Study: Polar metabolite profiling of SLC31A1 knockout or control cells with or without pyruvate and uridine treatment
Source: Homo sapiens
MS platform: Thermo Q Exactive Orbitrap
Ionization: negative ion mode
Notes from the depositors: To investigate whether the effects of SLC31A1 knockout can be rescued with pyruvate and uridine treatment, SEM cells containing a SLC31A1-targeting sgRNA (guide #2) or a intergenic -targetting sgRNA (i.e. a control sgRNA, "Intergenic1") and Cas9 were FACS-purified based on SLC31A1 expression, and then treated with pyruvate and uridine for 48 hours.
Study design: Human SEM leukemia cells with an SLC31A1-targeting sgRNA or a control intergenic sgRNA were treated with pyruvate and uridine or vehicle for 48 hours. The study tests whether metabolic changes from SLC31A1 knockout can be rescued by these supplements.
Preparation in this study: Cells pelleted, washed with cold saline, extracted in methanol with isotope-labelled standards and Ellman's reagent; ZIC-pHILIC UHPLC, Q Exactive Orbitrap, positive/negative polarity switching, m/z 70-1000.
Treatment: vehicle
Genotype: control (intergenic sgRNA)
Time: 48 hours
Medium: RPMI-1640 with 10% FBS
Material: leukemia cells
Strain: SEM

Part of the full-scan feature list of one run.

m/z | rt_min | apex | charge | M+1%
228.843 | 17.71 | 9.3e4 | - | -
268.974 | 17.71 | 8.7e4 | - | -
236.998 | 17.71 | 8.4e4 | - | -
74.962 | 17.71 | 7.7e4 | - | -
364.880 | 17.71 | 7.6e4 | - | -
188.931 | 17.73 | 2.1e5 | - | -
199.171 | 17.73 | 1.4e5 | - | -
123.003 | 17.73 | 1.0e5 | - | -
138.999 | 17.73 | 1.0e5 | - | -
122.962 | 17.73 | 9.5e4 | - | -
120.972 | 17.73 | 9.4e4 | - | -
146.987 | 17.73 | 8.3e4 | - | -
103.028 | 17.73 | 8.1e4 | - | -
232.925 | 17.73 | 7.7e4 | - | -
256.927 | 17.76 | 6.9e5 | - | -
162.953 | 17.76 | 5.2e5 | - | -
286.891 | 17.76 | 5.0e5 | - | -
180.926 | 17.76 | 4.8e5 | - | -
79.865 | 17.76 | 1.7e5 | - | -
182.923 | 17.76 | 1.7e5 | - | -
288.888 | 17.76 | 1.6e5 | - | -
354.860 | 17.76 | 1.3e5 | - | -
360.895 | 17.76 | 1.3e5 | - | -
789.744 | 17.76 | 1.2e5 | 3 | 160
335.931 | 17.76 | 7.6e4 | - | -
76.200 | 17.76 | 7.5e4 | - | -
334.939 | 17.78 | 1.6e5 | - | -
294.939 | 17.78 | 1.3e5 | - | -
458.827 | 17.78 | 2.2e5 | - | -
271.946 | 17.78 | 1.6e5 | - | -
400.656 | 17.78 | 1.0e5 | - | -
684.113 | 17.78 | 1.0e5 | - | -
100.002 | 17.78 | 8.4e4 | - | -
352.863 | 17.81 | 4.9e5 | - | -
760.760 | 17.81 | 2.6e5 | - | -
449.861 | 17.81 | 2.2e5 | - | -
122.963 | 17.81 | 2.1e5 | - | -
228.840 | 17.81 | 2.1e5 | - | -
335.398 | 17.81 | 2.0e5 | - | -
865.731 | 17.81 | 1.8e5 | - | -
